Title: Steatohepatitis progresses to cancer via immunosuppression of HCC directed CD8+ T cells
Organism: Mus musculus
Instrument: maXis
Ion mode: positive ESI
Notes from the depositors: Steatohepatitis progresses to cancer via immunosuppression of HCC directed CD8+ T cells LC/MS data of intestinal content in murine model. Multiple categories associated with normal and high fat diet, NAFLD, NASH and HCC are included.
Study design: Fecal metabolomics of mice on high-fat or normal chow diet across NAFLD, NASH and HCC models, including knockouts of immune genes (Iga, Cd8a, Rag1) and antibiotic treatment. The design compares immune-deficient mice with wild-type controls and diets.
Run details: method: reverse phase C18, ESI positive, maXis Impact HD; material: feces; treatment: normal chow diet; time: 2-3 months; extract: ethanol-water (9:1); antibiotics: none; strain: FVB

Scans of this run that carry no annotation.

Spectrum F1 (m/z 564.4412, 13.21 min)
No.	m/z	Relative
1	188.112	15
2	202.122	17
3	264.266	17
4	310.313	11
5	535.393	11
6	544.504	12
7	548.404	45
8	549.416	21
9	562.441	45
10	564.441	100

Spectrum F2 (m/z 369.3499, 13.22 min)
No.	m/z	Relative
1	84.938	37
2	93.029	31
3	95.079	31
4	123.115	75
5	135.118	100
6	147.115	50
7	150.130	34
8	161.131	49
9	162.135	35
10	247.235	35

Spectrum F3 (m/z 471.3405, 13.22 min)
No.	m/z	Relative
1	104.993	14
2	238.168	3
3	241.099	4
4	301.213	4
5	373.231	3
6	427.268	4
7	468.393	4
8	468.514	3
9	469.361	8
10	471.341	100

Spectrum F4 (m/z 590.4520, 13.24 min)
No.	m/z	Relative
1	142.940	6
2	217.146	5
3	313.991	5
4	574.422	20
5	575.429	10
6	576.435	6
7	587.502	5
8	587.552	14
9	588.522	8
10	590.455	100

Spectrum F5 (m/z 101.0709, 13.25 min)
No.	m/z	Relative
1	83.083	13
2	87.985	5
3	101.071	100

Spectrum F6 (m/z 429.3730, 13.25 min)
No.	m/z	Relative
1	85.102	7
2	137.097	13
3	165.087	24
4	166.097	9
5	189.091	8
6	191.102	11
7	205.125	10
8	219.137	14
9	427.310	10
10	429.369	100

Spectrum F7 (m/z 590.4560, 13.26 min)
No.	m/z	Relative
1	142.939	8
2	195.069	12
3	202.122	13
4	217.142	10
5	266.115	9
6	574.424	25
7	575.425	22
8	587.542	54
9	588.555	21
10	590.458	100

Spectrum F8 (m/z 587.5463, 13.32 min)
No.	m/z	Relative
1	203.131	2
2	292.256	3
3	554.974	4
4	570.336	3
5	574.423	6
6	575.421	5
7	584.429	3
8	584.488	11
9	585.480	12
10	587.549	100

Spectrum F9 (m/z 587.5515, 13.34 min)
No.	m/z	Relative
1	188.117	2
2	300.195	2
3	448.281	2
4	546.402	2
5	574.427	5
6	575.445	3
7	576.443	2
8	584.499	12
9	585.503	8
10	587.551	100

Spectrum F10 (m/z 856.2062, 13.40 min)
No.	m/z	Relative
1	190.905	5
2	254.245	13
3	332.996	5
4	358.091	5
5	360.014	6
6	561.665	6
7	689.473	7
8	826.053	6
9	851.897	5
10	856.205	100

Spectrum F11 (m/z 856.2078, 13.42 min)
No.	m/z	Relative
1	225.070	4
2	283.064	4
3	353.127	4
4	355.076	7
5	356.080	4
6	373.111	6
7	374.114	5
8	432.082	5
9	853.578	5
10	856.208	100

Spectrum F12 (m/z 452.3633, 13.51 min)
No.	m/z	Relative
1	90.977	4
2	201.097	5
3	204.071	3
4	205.021	3
5	205.048	5
6	314.176	3
7	413.266	4
8	450.252	4
9	450.329	3
10	452.362	100

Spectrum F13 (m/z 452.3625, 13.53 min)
No.	m/z	Relative
1	162.911	5
2	187.041	9
3	209.077	5
4	224.085	4
5	365.139	4
6	383.005	5
7	383.984	5
8	428.163	5
9	450.366	5
10	452.366	100

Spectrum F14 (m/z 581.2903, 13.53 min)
No.	m/z	Relative
1	137.131	4
2	164.920	11
3	201.170	4
4	302.221	5
5	346.274	4
6	452.363	100
7	453.365	34
8	578.486	4
9	579.467	6
10	581.291	25

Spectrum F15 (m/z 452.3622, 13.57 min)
No.	m/z	Relative
1	186.063	8
2	187.032	8
3	204.081	7
4	216.919	5
5	223.093	5
6	383.109	5
7	391.221	8
8	411.357	9
9	417.205	9
10	452.359	100

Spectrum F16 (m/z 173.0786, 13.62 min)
No.	m/z	Relative
1	130.062	37
2	173.078	100

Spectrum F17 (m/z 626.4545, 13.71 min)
No.	m/z	Relative
1	151.072	18
2	158.099	16
3	201.115	62
4	202.123	19
5	204.138	26
6	216.138	100
7	217.146	28
8	267.000	17
9	409.314	20
10	626.449	32

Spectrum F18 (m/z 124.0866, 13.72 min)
No.	m/z	Relative
1	123.055	3
2	123.093	18
3	123.968	3
4	124.087	100

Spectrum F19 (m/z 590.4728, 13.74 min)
No.	m/z	Relative
1	90.980	5
2	295.123	8
3	494.429	5
4	548.409	9
5	576.438	18
6	577.443	8
7	587.493	8
8	587.550	83
9	588.549	52
10	590.470	100

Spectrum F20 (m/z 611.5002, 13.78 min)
No.	m/z	Relative
1	440.975	9
2	511.390	8
3	568.144	11
4	608.380	10
5	608.434	19
6	608.675	20
7	609.361	8
8	609.479	30
9	609.682	8
10	611.499	100

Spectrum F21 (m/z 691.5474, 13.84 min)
No.	m/z	Relative
1	101.071	3
2	177.165	1
3	353.271	2
4	415.286	2
5	483.984	2
6	489.328	2
7	560.496	2
8	688.544	2
9	688.582	2
10	691.549	100

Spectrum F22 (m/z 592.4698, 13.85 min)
No.	m/z	Relative
1	202.123	10
2	229.080	5
3	532.429	7
4	548.388	5
5	548.412	5
6	576.439	49
7	577.450	19
8	589.448	7
9	590.474	32
10	592.473	100

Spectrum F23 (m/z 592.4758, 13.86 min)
No.	m/z	Relative
1	188.106	4
2	202.126	12
3	216.137	2
4	533.415	3
5	548.405	5
6	576.441	36
7	577.444	9
8	578.444	3
9	590.474	19
10	592.473	100

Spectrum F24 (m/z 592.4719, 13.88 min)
No.	m/z	Relative
1	188.106	2
2	202.122	7
3	217.147	3
4	532.420	3
5	549.413	2
6	576.437	28
7	577.442	13
8	578.447	2
9	590.468	14
10	592.471	100

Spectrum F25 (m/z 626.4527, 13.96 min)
No.	m/z	Relative
1	202.122	11
2	243.140	6
3	351.183	8
4	366.194	12
5	510.210	7
6	597.359	6
7	610.413	11
8	623.489	13
9	624.465	9
10	626.453	100

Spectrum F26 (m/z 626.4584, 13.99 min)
No.	m/z	Relative
1	149.138	6
2	345.242	8
3	366.213	6
4	406.230	8
5	560.494	10
6	561.499	6
7	610.432	6
8	623.443	9
9	624.419	11
10	626.454	100

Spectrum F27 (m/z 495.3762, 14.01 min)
No.	m/z	Relative
1	90.977	8
2	158.963	12
3	226.948	13
4	290.971	7
5	325.218	6
6	326.877	16
7	338.932	8
8	490.163	7
9	493.205	7
10	495.378	100

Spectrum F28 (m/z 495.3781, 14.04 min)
No.	m/z	Relative
1	155.016	10
2	184.890	8
3	312.797	10
4	380.831	8
5	427.142	8
6	451.266	13
7	454.917	9
8	487.804	10
9	493.285	19
10	495.383	100

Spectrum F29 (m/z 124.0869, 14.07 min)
No.	m/z	Relative
1	123.014	3
2	123.038	2
3	123.053	1
4	123.091	15
5	123.164	2
6	123.965	6
7	124.055	1
8	124.086	100

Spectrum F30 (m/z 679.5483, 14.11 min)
No.	m/z	Relative
1	90.976	3
2	226.960	3
3	345.186	3
4	370.220	3
5	448.498	3
6	508.160	3
7	511.622	3
8	677.437	4
9	677.538	3
10	679.549	100

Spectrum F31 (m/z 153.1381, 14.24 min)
No.	m/z	Relative
1	152.095	5
2	152.118	18
3	153.062	16
4	153.114	7
5	153.140	100

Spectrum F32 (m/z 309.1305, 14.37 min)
No.	m/z	Relative
1	90.978	8
2	124.087	10
3	175.020	10
4	175.039	11
5	225.107	5
6	241.902	9
7	261.105	5
8	307.224	8
9	309.129	100

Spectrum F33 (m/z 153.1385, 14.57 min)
No.	m/z	Relative
1	93.042	6
2	95.087	6
3	111.051	7
4	125.105	6
5	153.136	100

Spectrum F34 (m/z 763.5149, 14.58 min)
No.	m/z	Relative
1	101.049	3
2	101.071	100
3	102.076	3
4	226.954	4
5	311.881	2
6	420.886	3
7	457.241	2
8	556.845	2
9	693.556	8
10	763.520	7

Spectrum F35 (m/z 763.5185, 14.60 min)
No.	m/z	Relative
1	97.077	3
2	101.071	100
3	102.075	6
4	216.930	12
5	226.950	19
6	320.871	6
7	420.885	3
8	693.566	7
9	700.932	4
10	763.525	10

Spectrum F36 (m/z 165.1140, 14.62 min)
No.	m/z	Relative
1	83.060	12
2	107.057	10
3	110.075	6
4	123.090	7
5	124.089	36
6	125.074	9
7	138.094	6
8	148.090	15
9	149.090	11
10	165.116	100

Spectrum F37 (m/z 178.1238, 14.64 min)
No.	m/z	Relative
1	90.973	3
2	119.049	15
3	120.054	5
4	136.087	4
5	162.093	2
6	178.123	100

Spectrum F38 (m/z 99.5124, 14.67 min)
No.	m/z	Relative
1	78.999	3
2	83.997	2
3	88.005	34
4	89.003	9
5	92.949	3
6	94.940	2
7	97.009	100
8	98.007	6

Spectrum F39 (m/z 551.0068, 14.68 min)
No.	m/z	Relative
1	115.962	51
2	526.501	15
3	527.991	100
4	528.263	15
5	528.490	21
6	536.995	53
7	537.495	18
8	537.995	32
9	539.500	16
10	548.510	14

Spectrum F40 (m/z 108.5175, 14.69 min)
No.	m/z	Relative
1	78.997	24
2	88.002	26
3	89.951	20
4	96.991	20
5	97.011	66
6	98.012	100
7	99.015	23
8	100.017	27
9	106.016	18

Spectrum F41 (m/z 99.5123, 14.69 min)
No.	m/z	Relative
1	74.936	5
2	78.999	4
3	87.003	2
4	88.004	32
5	92.947	4
6	96.009	8
7	97.010	100
8	98.007	8

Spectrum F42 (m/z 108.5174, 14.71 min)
No.	m/z	Relative
1	78.000	23
2	86.005	14
3	87.003	39
4	95.012	28
5	95.989	11
6	96.010	100
7	97.011	52
8	98.012	79
9	105.015	25
10	106.016	27

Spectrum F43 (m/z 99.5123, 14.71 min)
No.	m/z	Relative
1	74.938	3
2	78.998	6
3	79.020	3
4	87.004	31
5	88.004	40
6	89.003	5
7	92.948	3
8	96.010	22
9	97.010	100
10	98.008	12

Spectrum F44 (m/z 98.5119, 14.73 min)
No.	m/z	Relative
1	77.000	3
2	78.000	10
3	86.006	4
4	87.004	100
5	88.004	4
6	95.013	2
7	96.009	75
8	97.010	20

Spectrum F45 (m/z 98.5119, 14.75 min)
No.	m/z	Relative
1	77.999	9
2	86.006	6
3	87.004	100
4	88.005	7
5	90.948	5
6	95.014	6
7	96.009	98
8	97.010	11

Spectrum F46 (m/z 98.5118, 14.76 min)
No.	m/z	Relative
1	77.999	9
2	86.005	6
3	87.004	100
4	88.006	2
5	90.947	3
6	95.011	4
7	96.009	75
8	97.009	5

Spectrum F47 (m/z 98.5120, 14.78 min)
No.	m/z	Relative
1	77.998	10
2	86.006	8
3	87.004	100
4	88.006	3
5	90.949	4
6	95.012	7
7	96.009	87
8	97.010	4

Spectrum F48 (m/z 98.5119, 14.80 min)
No.	m/z	Relative
1	77.999	10
2	86.007	6
3	87.004	100
4	90.947	2
5	95.012	3
6	96.009	84
7	97.008	3

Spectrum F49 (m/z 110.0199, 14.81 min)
No.	m/z	Relative
1	77.998	12
2	86.007	9
3	87.004	100
4	95.011	7
5	96.009	78
6	98.014	6
7	99.013	24
8	99.949	4
9	105.014	7
10	108.020	3

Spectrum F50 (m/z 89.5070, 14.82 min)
No.	m/z	Relative
1	77.999	6
2	86.006	7
3	87.004	100

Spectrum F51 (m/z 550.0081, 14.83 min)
No.	m/z	Relative
1	115.960	17
2	133.971	16
3	247.925	3
4	470.974	4
5	525.992	7
6	526.992	100
7	527.493	26
8	528.002	8
9	537.003	4
10	538.503	13

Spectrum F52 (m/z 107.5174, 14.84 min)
No.	m/z	Relative
1	76.997	15
2	79.884	27
3	86.007	100
4	87.004	25
5	88.948	14
6	93.017	46
7	95.011	35
8	97.949	15
9	99.013	17

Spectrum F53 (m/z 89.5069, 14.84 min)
No.	m/z	Relative
1	77.998	8
2	86.006	8
3	87.004	100

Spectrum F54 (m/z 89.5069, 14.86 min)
No.	m/z	Relative
1	77.999	6
2	86.006	5
3	87.004	100

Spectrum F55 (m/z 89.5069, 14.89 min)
No.	m/z	Relative
1	77.998	7
2	86.006	8
3	87.004	100

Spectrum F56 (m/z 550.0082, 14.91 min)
No.	m/z	Relative
1	115.959	23
2	133.970	24
3	151.992	6
4	525.992	8
5	526.994	100
6	527.496	27
7	527.992	19
8	536.998	11
9	537.997	12
10	538.501	12

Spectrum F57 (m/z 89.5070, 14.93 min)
No.	m/z	Relative
1	77.998	8
2	86.006	11
3	87.004	100

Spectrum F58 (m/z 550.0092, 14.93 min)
No.	m/z	Relative
1	115.960	10
2	133.970	18
3	247.928	5
4	526.499	5
5	526.992	100
6	527.491	21
7	527.996	8
8	536.980	8
9	537.992	9
10	538.492	5

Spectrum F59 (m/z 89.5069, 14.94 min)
No.	m/z	Relative
1	77.999	8
2	86.006	9
3	87.004	100

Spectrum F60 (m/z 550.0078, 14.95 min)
No.	m/z	Relative
1	115.960	5
2	133.971	11
3	151.980	4
4	250.912	6
5	526.991	100
6	527.487	14
7	527.995	9
8	537.000	4
9	537.998	7
10	538.504	9

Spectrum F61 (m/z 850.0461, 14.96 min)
No.	m/z	Relative
1	175.987	12
2	449.936	13
3	543.966	16
4	635.969	10
5	655.976	20
6	675.987	26
7	693.996	13
8	808.004	100
9	809.006	19
10	850.045	63

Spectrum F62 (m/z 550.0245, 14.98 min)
No.	m/z	Relative
1	115.959	19
2	133.971	14
3	212.914	9
4	517.984	9
5	518.985	10
6	526.992	100
7	527.495	13
8	527.991	15
9	528.993	8
10	537.990	11
